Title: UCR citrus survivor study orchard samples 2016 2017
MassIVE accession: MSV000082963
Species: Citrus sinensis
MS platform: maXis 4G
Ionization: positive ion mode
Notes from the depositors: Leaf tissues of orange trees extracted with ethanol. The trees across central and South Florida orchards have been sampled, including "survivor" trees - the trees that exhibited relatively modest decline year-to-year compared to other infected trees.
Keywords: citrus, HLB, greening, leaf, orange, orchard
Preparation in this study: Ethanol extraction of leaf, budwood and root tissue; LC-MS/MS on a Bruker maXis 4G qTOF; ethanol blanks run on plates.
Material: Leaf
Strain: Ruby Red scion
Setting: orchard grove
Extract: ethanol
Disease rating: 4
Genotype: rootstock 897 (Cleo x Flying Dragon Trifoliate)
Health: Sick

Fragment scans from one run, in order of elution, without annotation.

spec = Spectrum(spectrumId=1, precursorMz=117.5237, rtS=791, data=[(115.9666, 999)])

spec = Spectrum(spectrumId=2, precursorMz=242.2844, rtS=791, data=[(107.9686, 140), (116.9734, 63), (159.0096, 80), (162.9042, 66), (178.9616, 77), (179.9817, 135), (184.8886, 60), (185.0950, 69), (201.9645, 86), (215.1093, 100), (228.1115, 72), (228.8873, 63), (233.8985, 180), (242.2882, 999)])

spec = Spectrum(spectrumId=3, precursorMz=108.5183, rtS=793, data=[(99.5105, 999), (108.5153, 999)])

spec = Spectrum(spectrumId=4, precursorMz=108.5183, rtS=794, data=[(86.5055, 253), (88.6285, 265), (108.5177, 999)])

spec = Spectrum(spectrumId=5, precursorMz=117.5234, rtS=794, data=[(94.9426, 999)])

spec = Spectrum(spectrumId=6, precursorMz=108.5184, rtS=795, data=[(98.9546, 999), (107.0178, 999)])

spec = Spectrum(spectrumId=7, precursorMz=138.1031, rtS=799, data=[(95.0645, 54), (110.0799, 45), (119.0678, 102), (120.0784, 84), (138.1052, 999)])

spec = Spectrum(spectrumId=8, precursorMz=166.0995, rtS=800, data=[(81.0675, 76), (83.0506, 51), (83.0604, 46), (106.9010, 58), (115.9539, 53), (124.0879, 273), (125.0386, 33), (125.0825, 223), (137.0889, 68), (166.1013, 999)])

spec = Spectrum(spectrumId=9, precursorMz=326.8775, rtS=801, data=[(90.9787, 984), (115.9638, 260), (158.9649, 644), (210.8840, 220), (233.8999, 659), (235.8979, 365), (251.9134, 225), (256.8909, 230), (261.8971, 999), (263.8881, 480), (279.9026, 415), (281.9061, 225), (285.9124, 255), (286.9063, 195)])

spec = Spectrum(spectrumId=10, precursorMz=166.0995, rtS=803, data=[(80.9485, 55), (83.0631, 59), (84.0456, 49), (86.0579, 47), (97.0740, 36), (121.0823, 38), (124.0353, 49), (124.0883, 323), (125.0852, 179), (126.0857, 28), (127.0873, 53), (149.0719, 57), (166.0987, 999)])

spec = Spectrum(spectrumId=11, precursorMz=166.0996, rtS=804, data=[(83.0453, 58), (83.0639, 87), (113.0477, 23), (123.0923, 41), (124.0671, 71), (124.0884, 221), (125.0844, 103), (126.1025, 34), (127.0842, 54), (137.1112, 35), (148.0872, 31), (149.0774, 25), (163.9676, 35), (166.0999, 999)])

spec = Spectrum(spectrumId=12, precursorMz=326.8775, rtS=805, data=[(90.9764, 709), (158.9639, 999), (202.9497, 70), (208.9148, 80), (233.9041, 203), (238.8866, 158), (252.9176, 75), (261.8955, 220), (263.8895, 250), (272.1025, 80), (274.8999, 73), (279.9029, 85), (281.9137, 145), (287.9040, 90)])

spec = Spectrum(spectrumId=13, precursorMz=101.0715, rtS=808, data=[(98.0067, 70), (101.0717, 999)])

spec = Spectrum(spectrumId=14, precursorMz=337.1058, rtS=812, data=[(139.1094, 22), (140.9724, 20), (164.9057, 22), (165.9249, 42), (171.0843, 23), (190.9033, 30), (263.1774, 23), (290.8687, 22), (295.2248, 25), (305.1986, 31), (332.2306, 25), (335.2039, 20), (335.2845, 26), (337.1060, 999)])

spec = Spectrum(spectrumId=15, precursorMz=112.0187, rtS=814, data=[(79.0001, 72), (79.9958, 80), (88.0038, 164), (89.0023, 166), (91.0099, 138), (96.0772, 98), (97.0108, 999), (97.0698, 69), (98.0085, 514), (100.0146, 184), (103.8979, 98), (106.0164, 847), (107.0154, 287), (109.0198, 560)])

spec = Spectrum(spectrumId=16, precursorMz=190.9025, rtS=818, data=[(121.9741, 120), (133.9260, 78), (137.0726, 123), (146.9142, 127), (149.9328, 100), (150.1045, 109), (151.1142, 129), (156.1332, 105), (162.1090, 78), (167.9412, 181), (167.9648, 163), (173.0771, 96), (185.9767, 114), (190.9037, 999)])

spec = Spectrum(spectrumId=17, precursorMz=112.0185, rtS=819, data=[(86.0607, 172), (88.0052, 291), (89.0026, 999), (95.0788, 198), (97.0108, 820), (98.0063, 906), (99.0040, 205), (100.0169, 496), (106.0171, 298), (107.0122, 595), (108.0126, 258), (109.0198, 397), (110.0183, 185), (112.0185, 258)])

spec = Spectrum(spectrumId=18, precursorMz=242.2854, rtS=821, data=[(81.0698, 106), (90.9769, 180), (93.0051, 127), (115.9665, 90), (156.0631, 131), (181.0580, 111), (184.8856, 74), (196.9717, 168), (197.9790, 94), (202.1504, 53), (220.8727, 98), (224.1874, 98), (240.1410, 98), (242.2821, 999)])

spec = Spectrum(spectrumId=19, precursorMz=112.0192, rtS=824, data=[(88.0073, 169), (89.0017, 68), (90.0046, 87), (97.0101, 999), (98.0083, 461), (99.0009, 60), (100.0161, 145), (101.0138, 74), (102.9576, 74), (106.0167, 202), (107.0113, 309), (108.0162, 164), (109.0213, 194), (110.0141, 68)])

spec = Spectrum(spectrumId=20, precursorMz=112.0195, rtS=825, data=[(88.0084, 115), (89.0026, 360), (93.0043, 100), (97.0098, 999), (98.0081, 574), (98.9655, 103), (101.0030, 122), (106.0168, 176), (107.0142, 218), (109.0204, 578), (110.0179, 222), (112.0201, 103)])

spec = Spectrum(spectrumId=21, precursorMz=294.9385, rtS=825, data=[(83.0840, 105), (90.9778, 614), (150.0937, 123), (158.9643, 999), (193.1239, 127), (221.0799, 96), (226.9534, 408), (233.0746, 149), (237.9829, 123), (253.0104, 96), (274.9877, 105), (279.1057, 153), (292.9581, 136), (293.1735, 92)])

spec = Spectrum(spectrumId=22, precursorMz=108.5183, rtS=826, data=[(81.0463, 999), (92.0926, 689), (106.0160, 999)])

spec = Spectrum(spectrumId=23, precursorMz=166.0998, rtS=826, data=[(80.9467, 59), (124.0863, 378), (125.0844, 374), (126.0782, 127), (126.1118, 78), (138.1055, 137), (139.0642, 46), (140.9894, 49), (147.0914, 72), (148.0824, 85), (149.0780, 221), (166.1008, 999)])

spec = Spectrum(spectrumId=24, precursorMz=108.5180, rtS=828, data=[(88.0049, 878), (97.0132, 999), (98.9516, 585)])

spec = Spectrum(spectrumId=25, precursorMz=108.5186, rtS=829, data=[(98.0137, 962), (98.9517, 999), (107.0073, 888)])

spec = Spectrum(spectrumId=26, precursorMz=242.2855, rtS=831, data=[(90.9783, 165), (106.9498, 93), (107.9686, 232), (111.1171, 64), (118.0526, 64), (124.1218, 75), (133.9729, 61), (158.9733, 107), (173.0690, 101), (174.0332, 55), (184.8912, 70), (185.0961, 61), (213.1164, 55), (242.2878, 999)])

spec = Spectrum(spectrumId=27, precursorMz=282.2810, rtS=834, data=[(85.0670, 105), (103.0145, 109), (114.0889, 90), (160.1068, 123), (181.1597, 94), (212.9804, 90), (214.0812, 112), (215.8907, 123), (216.9251, 120), (221.8379, 131), (228.8976, 127), (231.9066, 112), (240.2777, 408), (282.2835, 999)])

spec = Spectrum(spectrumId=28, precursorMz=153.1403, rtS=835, data=[(95.0868, 87), (110.0705, 112), (111.0594, 46), (111.0894, 49), (122.0793, 49), (133.9773, 76), (134.0838, 30), (136.0831, 54), (153.1402, 999)])

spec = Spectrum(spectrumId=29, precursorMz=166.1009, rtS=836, data=[(80.9509, 128), (83.0614, 103), (99.0017, 81), (123.0893, 44), (124.0864, 559), (125.0731, 123), (125.0878, 236), (126.0943, 44), (137.1077, 59), (140.1119, 54), (147.0914, 62), (148.0859, 96), (149.0926, 123), (166.1001, 999)])

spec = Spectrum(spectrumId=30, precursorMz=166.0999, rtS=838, data=[(81.0428, 37), (93.0443, 41), (108.0807, 36), (119.9596, 32), (122.0686, 31), (123.0928, 104), (124.0858, 551), (125.0818, 80), (125.1109, 43), (126.0980, 63), (138.1053, 37), (148.0866, 97), (157.0125, 48), (166.0984, 999)])
